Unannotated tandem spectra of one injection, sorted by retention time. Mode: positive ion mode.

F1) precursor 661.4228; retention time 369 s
633.4229, 191 / 615.4164, 999 / 597.4030, 168 / 555.3950, 95 / 471.3719, 269 / 469.3576, 211 / 453.3610, 528 / 451.3453, 400 / 439.3465, 171 / 437.3323, 237 / 425.3323, 337 / 423.3128, 635 / 421.3364, 223 / 407.3196, 469

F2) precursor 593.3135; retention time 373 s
593.3132, 801 / 585.4835, 31 / 536.1290, 22 / 536.0109, 23 / 431.2783, 999 / 428.2466, 24 / 384.6952, 23 / 321.0632, 31 / 181.0305, 22 / 159.0278, 777

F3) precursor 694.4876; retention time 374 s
694.4886, 396 / 607.4172, 199 / 591.4233, 302 / 577.4070, 152 / 573.4131, 999 / 458.3830, 23 / 399.2879, 25 / 377.3054, 28 / 309.1665, 20 / 291.1579, 20 / 197.1153, 33 / 140.0682, 413 / 115.0869, 23

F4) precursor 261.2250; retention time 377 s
261.2249, 999 / 142.8124, 22 / 125.0829, 19 / 86.9739, 22 / 85.1013, 198

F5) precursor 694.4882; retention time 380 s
694.4850, 674 / 607.4198, 430 / 591.4205, 287 / 577.4083, 164 / 573.4133, 999 / 549.9844, 69 / 458.3860, 120 / 379.1161, 69 / 140.0773, 52 / 140.0683, 362 / 115.0867, 164

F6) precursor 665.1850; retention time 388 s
665.1843, 384 / 585.2634, 126 / 583.2599, 999 / 524.4755, 29 / 445.1919, 34 / 389.0894, 51 / 376.1204, 29 / 362.1040, 21 / 337.0982, 54 / 334.1105, 37 / 230.0468, 21 / 95.0491, 51

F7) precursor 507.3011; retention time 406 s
507.3021, 953 / 409.3462, 24 / 237.0105, 186 / 219.0001, 35 / 194.9997, 290 / 164.9890, 57 / 138.9732, 35 / 122.9786, 24 / 115.0391, 21 / 104.9679, 40 / 97.0285, 999

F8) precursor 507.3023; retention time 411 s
507.3025, 980 / 479.8139, 25 / 477.7134, 29 / 473.1624, 26 / 237.0106, 218 / 219.0005, 31 / 195.0000, 350 / 177.7929, 28 / 164.9893, 61 / 122.9784, 36 / 111.0439, 27 / 104.9684, 54 / 102.0942, 25 / 97.0286, 999

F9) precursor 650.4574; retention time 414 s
650.4623, 407 / 591.3831, 49 / 576.4250, 82 / 563.3923, 999 / 547.3979, 281 / 391.2842, 75 / 335.1754, 29 / 312.7812, 27 / 142.1229, 31 / 113.0597, 31 / 111.1166, 24 / 109.1014, 38

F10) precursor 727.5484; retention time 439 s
727.5470, 312 / 709.5317, 241 / 695.3553, 66 / 368.9972, 58 / 361.9195, 61 / 266.2483, 78 / 248.2377, 999 / 238.0931, 154 / 220.0818, 990 / 165.1976, 64 / 94.0654, 82 / 91.9031, 79

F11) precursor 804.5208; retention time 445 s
804.5131, 123 / 717.4556, 225 / 701.4590, 39 / 687.4506, 172 / 683.5598, 35 / 683.4494, 999 / 419.2039, 157 / 417.3011, 37 / 401.1937, 82 / 347.1838, 47 / 307.1520, 704 / 184.0741, 50 / 140.0680, 125 / 91.9062, 42

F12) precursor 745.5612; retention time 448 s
745.5585, 331 / 727.5465, 264 / 490.4607, 96 / 470.3165, 71 / 250.2532, 999 / 238.2533, 56 / 238.0927, 158 / 220.0818, 980 / 202.0708, 74 / 195.0026, 50 / 184.0744, 71 / 176.0920, 104 / 158.0809, 71 / 87.0442, 52

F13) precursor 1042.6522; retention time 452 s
686.5214, 40 / 528.4988, 618 / 510.4883, 999 / 492.4761, 73 / 284.2950, 227 / 266.2845, 208 / 254.2859, 41 / 244.2275, 122 / 97.1013, 31 / 95.0856, 33 / 91.9030, 23 / 81.0702, 34

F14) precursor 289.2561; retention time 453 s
289.2561, 999 / 269.0152, 7 / 234.2755, 6 / 220.9350, 39 / 184.0886, 6 / 149.0953, 6 / 99.1167, 9 / 91.9069, 8 / 91.9021, 7 / 90.9767, 131 / 85.1013, 231

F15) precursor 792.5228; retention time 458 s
792.5215, 165 / 705.4536, 265 / 675.4421, 84 / 671.4499, 999 / 514.4079, 100 / 437.9223, 67 / 433.2216, 111 / 415.2118, 77 / 361.2018, 66 / 334.8151, 67 / 321.1670, 675 / 236.1491, 135 / 184.0736, 152 / 91.9065, 83

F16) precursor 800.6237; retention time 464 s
800.6277, 76 / 713.5697, 100 / 184.0735, 999 / 124.9997, 49 / 86.0966, 113

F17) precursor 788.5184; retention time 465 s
714.6031, 50 / 714.4877, 55 / 701.5710, 199 / 701.4586, 999 / 559.3997, 50 / 419.2041, 40 / 307.1517, 357 / 186.0779, 40 / 185.0772, 135 / 184.0735, 746 / 142.1228, 42 / 113.0596, 54 / 86.0965, 105 / 85.0288, 46

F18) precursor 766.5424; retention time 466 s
766.5446, 999 / 734.5211, 216 / 577.5165, 28 / 502.4089, 75 / 502.2991, 97 / 500.3954, 214 / 484.2927, 46 / 482.3842, 101 / 470.2758, 200 / 452.2653, 72 / 236.1496, 797 / 184.0739, 55 / 162.1126, 50 / 144.1022, 157

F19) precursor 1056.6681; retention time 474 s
933.6242, 29 / 920.5718, 30 / 773.8126, 33 / 700.5386, 51 / 542.5149, 583 / 524.5036, 999 / 506.4929, 90 / 302.3046, 42 / 284.2953, 213 / 266.2845, 225 / 258.2440, 115 / 97.1013, 42 / 95.0857, 48 / 91.9052, 46

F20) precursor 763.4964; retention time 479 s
763.4965, 999 / 544.4705, 18 / 535.2889, 80 / 469.2781, 235 / 285.2411, 20 / 243.0837, 16 / 211.2058, 20 / 185.0774, 83 / 184.0734, 619 / 125.0001, 22 / 97.0287, 23 / 91.0390, 20 / 86.0966, 54 / 85.0285, 22

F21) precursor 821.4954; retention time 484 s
821.4987, 999 / 803.5644, 166 / 631.9590, 50 / 539.2474, 93 / 523.3220, 135 / 431.1834, 48 / 321.1642, 203 / 321.1342, 44 / 220.9111, 44 / 184.0741, 206 / 145.9916, 50

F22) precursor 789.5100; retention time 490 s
789.5114, 999 / 777.5945, 28 / 715.6132, 41 / 702.5720, 137 / 535.2875, 81 / 508.0992, 28 / 495.2933, 205 / 436.8783, 26 / 364.0829, 29 / 185.0769, 40 / 184.0735, 857 / 124.9994, 24 / 97.0287, 36 / 86.0968, 85

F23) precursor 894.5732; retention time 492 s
714.4692, 24 / 686.5218, 44 / 540.2453, 333 / 539.2413, 285 / 528.4987, 465 / 510.4886, 999 / 492.4798, 92 / 284.2951, 270 / 266.2845, 247 / 254.2858, 32 / 244.2274, 109 / 109.1014, 34 / 95.0856, 41 / 81.0701, 42

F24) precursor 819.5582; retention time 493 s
528.4983, 147 / 510.4885, 612 / 492.4809, 62 / 292.0666, 151 / 284.2949, 182 / 274.0560, 125 / 266.2850, 176 / 256.0455, 999 / 244.2272, 72 / 228.0506, 627 / 210.0399, 287 / 158.0451, 140 / 125.0232, 115 / 88.0395, 82

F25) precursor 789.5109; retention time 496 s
789.5092, 999 / 771.4698, 25 / 715.6016, 28 / 715.4784, 50 / 702.5762, 147 / 521.3079, 63 / 509.2751, 87 / 495.2950, 115 / 243.0848, 26 / 185.0767, 44 / 184.0736, 684 / 125.0000, 24 / 91.9026, 24 / 86.0965, 58

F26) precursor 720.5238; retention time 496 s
702.5251, 56 / 544.4949, 339 / 526.4840, 999 / 508.4728, 184 / 490.4603, 46 / 300.2896, 264 / 282.2795, 781 / 265.2539, 125 / 264.2689, 365 / 252.2689, 81 / 244.2277, 69 / 184.0736, 519 / 95.0856, 59 / 86.0602, 47

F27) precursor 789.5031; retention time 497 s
789.5109, 999 / 715.5963, 36 / 715.4765, 50 / 702.5746, 178 / 535.2856, 32 / 521.3122, 53 / 509.2717, 99 / 495.2917, 114 / 185.0773, 51 / 184.0735, 759 / 125.0002, 25 / 93.0699, 24 / 86.0968, 63 / 81.0706, 30

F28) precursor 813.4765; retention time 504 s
813.4786, 999 / 643.3109, 60 / 576.3809, 28 / 553.3260, 54 / 496.2385, 79 / 481.3037, 31 / 450.2403, 26 / 383.1577, 103 / 311.1379, 51 / 188.0678, 38 / 185.0765, 29 / 184.0735, 404 / 91.9047, 28 / 86.0966, 55

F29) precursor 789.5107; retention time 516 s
789.5115, 999 / 715.6031, 52 / 702.5734, 192 / 701.5813, 28 / 533.2697, 60 / 497.3093, 211 / 495.2921, 32 / 185.0771, 58 / 184.0735, 843 / 124.9999, 39 / 109.1008, 27 / 97.0285, 27 / 86.0965, 84 / 81.0703, 38

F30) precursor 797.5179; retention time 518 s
797.5258, 999 / 525.3126, 115 / 507.3045, 53 / 467.3072, 79 / 391.1008, 27 / 318.3424, 29 / 299.9352, 32 / 185.0766, 74 / 184.0735, 889 / 146.9820, 122 / 124.9998, 50 / 95.0857, 38 / 91.9034, 44 / 86.0967, 141

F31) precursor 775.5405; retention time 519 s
688.5541, 50 / 672.4909, 34 / 532.4512, 38 / 267.2107, 68 / 185.0767, 126 / 184.0735, 999 / 180.0867, 170 / 159.1168, 35 / 133.1013, 41 / 124.9998, 43 / 109.1013, 29 / 95.0856, 35 / 86.0965, 80 / 81.0701, 32

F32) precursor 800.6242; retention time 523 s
800.6346, 106 / 726.6047, 21 / 713.5709, 135 / 184.0735, 999 / 125.0002, 49 / 86.0966, 98

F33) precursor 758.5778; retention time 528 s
684.5500, 24 / 671.5223, 108 / 185.0770, 22 / 184.0735, 999 / 125.0001, 48 / 86.0966, 96

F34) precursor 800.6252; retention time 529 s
800.6335, 99 / 726.5947, 23 / 713.5695, 112 / 184.0735, 999 / 124.9999, 49 / 86.0966, 109

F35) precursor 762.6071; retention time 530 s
675.5540, 43 / 236.1499, 31 / 184.0735, 999 / 124.9999, 45 / 86.0966, 104

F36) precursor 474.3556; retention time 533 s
474.3541, 143 / 296.9700, 20 / 196.0582, 999 / 179.0318, 243

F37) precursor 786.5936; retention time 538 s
589.4832, 33 / 333.2423, 55 / 313.2740, 139 / 259.2059, 66 / 241.1953, 29 / 236.1499, 23 / 184.0735, 999 / 161.1324, 21 / 147.1173, 22 / 124.9999, 57 / 109.1015, 20 / 95.0857, 29 / 86.0966, 107 / 81.0702, 24

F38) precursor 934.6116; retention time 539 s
726.5551, 41 / 568.5303, 302 / 550.5198, 999 / 532.5078, 70 / 324.3264, 239 / 306.3160, 196 / 244.2274, 105 / 135.1171, 25 / 121.1013, 25 / 109.1013, 30 / 97.1014, 25 / 95.0857, 52 / 83.0857, 31 / 81.0701, 44

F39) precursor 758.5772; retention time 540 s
684.5532, 26 / 671.5228, 160 / 236.1499, 31 / 185.0766, 22 / 184.0736, 999 / 124.9998, 51 / 86.0966, 104

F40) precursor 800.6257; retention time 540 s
800.6351, 107 / 726.6041, 23 / 713.5702, 115 / 184.0735, 999 / 125.0002, 39 / 86.0966, 101

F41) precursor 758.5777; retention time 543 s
684.5558, 23 / 671.5213, 139 / 236.1490, 30 / 184.0735, 999 / 125.0003, 44 / 113.0600, 20 / 86.0966, 87

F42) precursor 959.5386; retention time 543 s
681.2405, 324 / 649.2172, 53 / 639.2305, 999 / 625.2123, 40 / 621.2189, 226 / 607.2045, 894 / 589.1942, 437 / 579.2126, 92 / 565.1932, 44 / 563.2136, 185 / 545.2062, 45 / 535.2183, 42 / 507.2271, 104 / 444.2137, 209

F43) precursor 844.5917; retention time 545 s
844.5886, 121 / 782.5892, 33 / 757.5231, 250 / 741.5244, 43 / 727.5131, 185 / 723.5173, 999 / 699.5164, 108 / 619.4937, 27 / 459.2718, 101 / 441.2615, 51 / 387.2502, 61 / 347.2195, 538 / 319.2242, 33 / 140.0686, 29

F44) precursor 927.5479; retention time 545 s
649.2504, 280 / 634.2261, 35 / 631.2421, 151 / 617.2297, 65 / 612.2457, 43 / 589.2302, 218 / 588.2211, 54 / 571.2192, 999 / 558.2126, 44 / 529.2082, 100 / 525.2120, 27 / 455.1724, 30

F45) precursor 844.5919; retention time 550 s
844.5889, 140 / 757.5233, 241 / 727.5124, 160 / 723.5173, 999 / 699.5168, 115 / 647.5134, 91 / 459.2727, 75 / 441.2608, 57 / 387.2515, 46 / 347.2196, 517 / 340.2929, 50 / 339.2903, 43 / 290.2202, 75 / 289.2165, 61

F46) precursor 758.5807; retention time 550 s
684.5577, 36 / 671.5228, 163 / 236.1490, 38 / 184.0736, 999 / 173.0811, 21 / 124.9998, 54 / 113.0597, 25 / 86.0966, 99

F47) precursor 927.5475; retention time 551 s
927.5416, 25 / 649.2516, 435 / 634.2243, 40 / 631.2408, 156 / 617.2255, 100 / 612.2490, 47 / 599.2106, 28 / 589.2304, 224 / 588.2216, 104 / 571.2197, 999 / 558.2128, 45 / 529.2086, 117 / 499.1978, 40 / 455.1728, 48

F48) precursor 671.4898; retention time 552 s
515.4802, 46 / 497.4696, 225 / 178.9987, 999

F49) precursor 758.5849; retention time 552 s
758.5884, 187 / 684.5527, 36 / 671.5235, 193 / 236.1505, 33 / 185.0768, 21 / 184.0736, 999 / 125.0000, 47 / 113.0599, 22 / 86.0967, 87

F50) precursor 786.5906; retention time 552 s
699.5592, 28 / 589.4855, 25 / 333.2419, 25 / 313.2741, 208 / 259.2061, 111 / 241.1954, 87 / 184.0736, 999 / 175.1485, 67 / 171.1168, 24 / 161.1326, 36 / 125.0001, 46 / 119.0855, 32 / 95.0857, 36 / 86.0966, 90

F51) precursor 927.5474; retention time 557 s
649.2521, 526 / 634.2241, 47 / 631.2411, 165 / 617.2273, 115 / 612.2466, 37 / 599.2148, 34 / 589.2318, 186 / 588.2250, 116 / 571.2198, 999 / 558.2115, 91 / 529.2062, 137 / 526.1935, 35 / 455.1713, 45 / 91.9032, 41

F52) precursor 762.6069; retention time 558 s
675.5502, 53 / 236.1496, 55 / 184.0736, 999 / 125.0003, 45 / 86.0967, 101

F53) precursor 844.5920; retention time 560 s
844.5929, 306 / 757.5233, 219 / 741.5287, 324 / 739.5140, 39 / 727.5131, 245 / 723.5177, 999 / 705.5066, 66 / 647.5140, 41 / 459.2724, 43 / 441.2633, 50 / 377.3057, 34 / 347.2195, 120 / 329.2094, 190 / 140.0683, 198

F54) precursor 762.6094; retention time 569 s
762.6207, 154 / 675.5560, 52 / 500.3966, 24 / 236.1497, 89 / 184.0736, 999 / 144.1021, 21 / 125.0000, 45 / 86.0966, 102

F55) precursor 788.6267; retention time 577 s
788.6257, 400 / 714.5989, 95 / 701.5712, 312 / 524.3597, 58 / 506.3491, 25 / 500.4007, 23 / 236.1494, 142 / 185.0772, 38 / 184.0736, 999 / 144.1024, 25 / 125.0001, 56 / 91.9040, 26 / 86.0966, 87 / 81.0701, 23

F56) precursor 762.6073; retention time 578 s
675.5540, 79 / 568.5303, 25 / 500.3952, 21 / 310.3106, 20 / 236.1497, 102 / 184.0736, 999 / 125.0000, 39 / 86.0968, 86

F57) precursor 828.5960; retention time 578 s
828.5974, 178 / 769.5222, 44 / 741.5281, 999 / 725.5361, 34 / 685.5010, 28 / 587.4285, 50 / 459.2724, 40 / 347.2198, 319 / 184.0734, 80 / 113.0597, 28 / 85.0287, 21

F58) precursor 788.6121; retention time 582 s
788.6160, 714 / 714.6028, 44 / 701.5707, 397 / 524.3583, 119 / 506.3449, 90 / 500.3945, 43 / 482.3843, 49 / 236.1495, 390 / 184.0735, 999 / 144.1022, 47 / 124.9999, 47 / 113.0598, 32 / 91.9035, 47 / 86.0966, 67

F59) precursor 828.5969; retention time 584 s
828.5963, 163 / 769.5198, 46 / 741.5281, 999 / 725.5326, 29 / 685.5049, 27 / 587.4292, 65 / 459.2711, 50 / 347.2199, 315 / 113.0598, 39 / 85.0286, 22

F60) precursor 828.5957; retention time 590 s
828.5963, 185 / 769.5201, 44 / 741.5284, 999 / 725.5293, 26 / 685.5013, 25 / 587.4282, 56 / 459.2722, 58 / 347.2200, 314 / 113.0595, 21 / 85.0287, 26

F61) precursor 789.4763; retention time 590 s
789.4802, 107 / 702.5729, 126 / 579.2820, 33 / 563.4655, 999 / 551.2505, 65 / 525.3589, 28 / 524.3553, 25 / 353.2666, 61 / 325.2357, 85 / 313.2742, 30 / 236.1492, 87 / 185.0768, 47 / 184.0736, 415 / 86.0967, 25

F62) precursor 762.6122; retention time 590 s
675.5553, 60 / 500.3940, 47 / 498.3816, 33 / 482.3832, 24 / 480.3700, 21 / 236.1497, 116 / 184.0736, 999 / 144.1020, 22 / 124.9999, 47 / 86.0966, 90

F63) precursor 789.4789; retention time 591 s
789.4857, 93 / 721.4891, 32 / 702.5770, 112 / 579.2789, 45 / 563.4655, 999 / 551.2504, 58 / 525.3615, 35 / 353.2675, 68 / 325.2364, 104 / 237.1530, 35 / 236.1500, 102 / 185.0771, 37 / 184.0736, 473 / 86.0968, 38

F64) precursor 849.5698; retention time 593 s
849.5707, 999 / 799.9323, 10 / 687.5154, 29 / 565.2990, 64 / 537.3022, 19 / 525.3414, 117 / 403.2455, 13 / 347.2199, 280 / 197.0639, 10 / 97.0285, 14 / 95.0859, 11 / 91.9065, 11 / 85.1014, 10 / 85.0286, 12

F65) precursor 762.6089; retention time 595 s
762.6176, 277 / 675.5535, 77 / 500.3965, 36 / 498.3787, 53 / 482.3812, 30 / 313.2729, 37 / 236.1497, 156 / 184.0736, 999 / 144.1020, 20 / 125.0004, 48 / 109.1013, 27 / 95.0857, 27 / 86.0966, 121 / 81.0701, 21

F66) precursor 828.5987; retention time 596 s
828.5977, 206 / 769.5236, 64 / 741.5286, 999 / 725.5289, 37 / 685.4983, 27 / 587.4257, 38 / 459.2723, 50 / 347.2192, 205 / 113.0599, 55 / 91.9031, 21

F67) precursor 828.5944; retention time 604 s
828.5965, 289 / 769.5269, 72 / 741.5280, 999 / 725.5313, 80 / 723.5190, 53 / 587.4294, 31 / 459.2716, 58 / 417.2968, 37 / 347.2210, 115 / 329.2093, 90 / 113.0599, 45 / 85.0287, 30

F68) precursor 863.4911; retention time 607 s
863.4922, 999 / 686.5279, 32 / 607.2529, 219 / 583.2525, 401 / 546.4141, 25 / 329.0272, 213 / 325.2099, 35 / 270.9858, 121 / 128.8607, 21 / 91.9047, 36

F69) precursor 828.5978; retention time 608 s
828.5958, 305 / 769.5264, 76 / 741.5286, 999 / 725.5326, 87 / 723.5172, 57 / 517.6699, 20 / 459.2711, 22 / 455.4826, 22 / 417.3003, 41 / 347.2197, 109 / 329.2106, 62 / 113.0599, 48 / 91.9025, 25 / 85.0283, 32

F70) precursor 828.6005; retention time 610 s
828.5958, 361 / 769.5246, 101 / 751.5122, 21 / 741.5277, 999 / 725.5301, 70 / 723.5175, 34 / 595.3925, 22 / 459.2720, 63 / 417.2982, 28 / 347.2183, 89 / 329.2077, 91 / 113.0600, 27 / 91.9056, 22

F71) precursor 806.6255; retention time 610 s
788.6038, 999 / 524.3592, 252 / 506.3475, 125 / 500.3964, 195 / 498.3109, 25 / 482.3863, 93 / 289.2170, 46 / 236.1496, 711 / 200.1292, 23 / 191.1438, 23 / 165.1280, 29 / 162.1124, 32 / 144.1020, 138 / 95.0857, 37

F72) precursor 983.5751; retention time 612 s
673.2551, 31 / 387.1179, 81 / 355.0929, 97 / 331.1657, 999 / 327.0968, 94 / 319.1660, 139 / 311.1034, 83 / 299.1394, 916 / 289.1548, 76 / 287.1379, 65 / 271.1440, 39 / 269.1290, 32 / 257.1286, 86 / 245.1290, 37

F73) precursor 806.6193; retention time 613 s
788.6047, 999 / 767.6175, 22 / 685.5670, 24 / 542.3726, 28 / 524.3590, 257 / 506.3483, 99 / 500.3950, 197 / 482.3839, 93 / 441.0143, 24 / 289.2165, 50 / 236.1497, 633 / 144.1020, 122 / 91.9028, 42 / 81.0701, 20

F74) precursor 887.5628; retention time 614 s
887.5649, 999 / 880.7739, 68 / 631.3331, 117 / 609.2696, 331 / 608.2681, 102 / 591.2642, 263 / 569.9744, 51 / 550.2596, 68 / 549.2447, 75 / 448.1544, 52 / 347.7347, 48 / 168.9865, 49 / 95.0859, 41

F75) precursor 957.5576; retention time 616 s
679.2561, 94 / 647.2361, 857 / 615.2176, 57 / 604.2184, 243 / 592.2141, 85 / 587.2197, 62 / 574.2061, 999 / 515.1924, 49 / 461.2966, 42 / 271.0822, 39 / 253.7212, 44 / 186.1650, 41 / 144.9484, 44 / 91.9058, 43

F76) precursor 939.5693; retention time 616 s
713.9823, 136 / 685.3805, 153 / 661.2654, 999 / 657.3450, 435 / 629.2468, 130 / 626.6603, 133 / 617.2729, 426 / 611.2254, 421 / 602.2515, 156 / 567.2356, 444 / 552.2172, 617 / 499.9509, 124 / 494.2858, 124 / 91.9030, 205

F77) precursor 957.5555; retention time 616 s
679.2600, 119 / 661.2681, 72 / 647.2370, 999 / 616.4535, 61 / 615.2152, 90 / 604.2203, 317 / 594.6103, 57 / 587.2197, 72 / 574.2063, 967 / 515.1924, 111 / 433.6938, 43 / 365.3199, 46 / 253.2683, 48 / 189.1299, 42

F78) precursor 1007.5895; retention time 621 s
939.6035, 999 / 685.3797, 101 / 672.3169, 75 / 657.3459, 176 / 487.4815, 69 / 347.0982, 64 / 272.0738, 65 / 259.0790, 56 / 235.1626, 57 / 160.8632, 59 / 142.0863, 54 / 103.1367, 54 / 99.8678, 58

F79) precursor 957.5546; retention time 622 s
957.5622, 84 / 679.2586, 87 / 661.2499, 54 / 647.2352, 920 / 615.2228, 54 / 604.2167, 235 / 592.2158, 54 / 574.2070, 999 / 515.1924, 76 / 215.9444, 32 / 91.9046, 82

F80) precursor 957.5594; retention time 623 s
957.5573, 80 / 679.2540, 87 / 647.2352, 909 / 646.2175, 45 / 615.2302, 55 / 604.2176, 214 / 592.2150, 74 / 587.2190, 71 / 574.2057, 999 / 515.1923, 86 / 246.9288, 32 / 123.0772, 28 / 91.9015, 32 / 78.0247, 25

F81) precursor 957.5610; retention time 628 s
679.2610, 106 / 647.2349, 999 / 604.2152, 318 / 592.2214, 61 / 587.2294, 67 / 574.2058, 944 / 557.8823, 53 / 534.4722, 55 / 515.1913, 104 / 275.1742, 44 / 91.9029, 74

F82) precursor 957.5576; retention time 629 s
957.5508, 97 / 679.2511, 66 / 661.2579, 72 / 649.2237, 63 / 647.2344, 933 / 646.2208, 63 / 604.2176, 242 / 592.2151, 63 / 587.2239, 79 / 574.2065, 999 / 573.1950, 61 / 543.2000, 64 / 515.1903, 85 / 91.9023, 61

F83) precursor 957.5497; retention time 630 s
957.5418, 451 / 681.2562, 202 / 679.2524, 110 / 649.2261, 380 / 647.2341, 999 / 615.2236, 83 / 605.2319, 155 / 604.2165, 287 / 599.2498, 112 / 574.2060, 984 / 563.2338, 90 / 545.2170, 579 / 523.2355, 87 / 91.9049, 95

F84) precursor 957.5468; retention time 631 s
681.2527, 251 / 661.2623, 90 / 649.2274, 475 / 647.2338, 999 / 615.2141, 94 / 605.2330, 167 / 604.2158, 277 / 599.2515, 98 / 592.2177, 67 / 587.2109, 74 / 574.2050, 881 / 563.2255, 71 / 545.2144, 614 / 515.1874, 66

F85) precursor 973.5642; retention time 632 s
973.5651, 911 / 695.2695, 147 / 663.2423, 999 / 648.2191, 30 / 635.2353, 71 / 619.2544, 336 / 605.2000, 54 / 604.2289, 98 / 575.1921, 35 / 561.2130, 113 / 466.1760, 29 / 438.1436, 46 / 307.1427, 45 / 285.1605, 88

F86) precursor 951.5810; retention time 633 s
951.5812, 210 / 683.6543, 31 / 673.2733, 63 / 561.9815, 22 / 324.1422, 22 / 307.1074, 26 / 296.1524, 45 / 285.1599, 999 / 281.1295, 33 / 271.1453, 119 / 243.1499, 93 / 229.1336, 27 / 166.0869, 27 / 91.9050, 25

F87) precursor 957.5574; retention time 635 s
679.2524, 103 / 647.2349, 819 / 615.2192, 82 / 604.2200, 264 / 592.2123, 135 / 574.2056, 999 / 515.1881, 127 / 485.4683, 51 / 475.4305, 54 / 436.2910, 46 / 296.1673, 50 / 177.0809, 45 / 98.8708, 45 / 80.8905, 37

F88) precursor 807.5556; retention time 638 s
807.5590, 999 / 789.6130, 133 / 756.8389, 45 / 570.6828, 41 / 551.3243, 47 / 516.9404, 44 / 497.3104, 297 / 367.9571, 38 / 351.6672, 46 / 313.2740, 60 / 216.8856, 47 / 139.8573, 41 / 116.0856, 37 / 91.9047, 43

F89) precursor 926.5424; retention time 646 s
926.5440, 191 / 648.2442, 924 / 647.2393, 137 / 630.2309, 143 / 616.2183, 109 / 598.2077, 999 / 588.2211, 90 / 557.1994, 214 / 554.2150, 155 / 540.2086, 253 / 539.2029, 176 / 524.2072, 396 / 515.1917, 104 / 482.1557, 93

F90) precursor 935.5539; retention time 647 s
935.5532, 144 / 922.7504, 62 / 893.5080, 59 / 791.5941, 56 / 657.2566, 999 / 639.2438, 134 / 615.2459, 306 / 570.1962, 56 / 551.2664, 49 / 525.2080, 49 / 350.8608, 54 / 296.1520, 176 / 251.1544, 133

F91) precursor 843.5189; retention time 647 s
775.5322, 999 / 669.5019, 41 / 565.2445, 86 / 519.2930, 105 / 497.3091, 230 / 494.0667, 40 / 259.0794, 35 / 95.0859, 31 / 94.8825, 31 / 91.9071, 34 / 91.9023, 63 / 91.0676, 29 / 84.9715, 27 / 83.0857, 31

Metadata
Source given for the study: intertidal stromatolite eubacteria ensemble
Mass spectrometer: Q Exactive
Preparation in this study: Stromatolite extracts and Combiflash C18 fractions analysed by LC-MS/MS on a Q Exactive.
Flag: 3
Material: stromatolite
Setting: intertidal pool
Project: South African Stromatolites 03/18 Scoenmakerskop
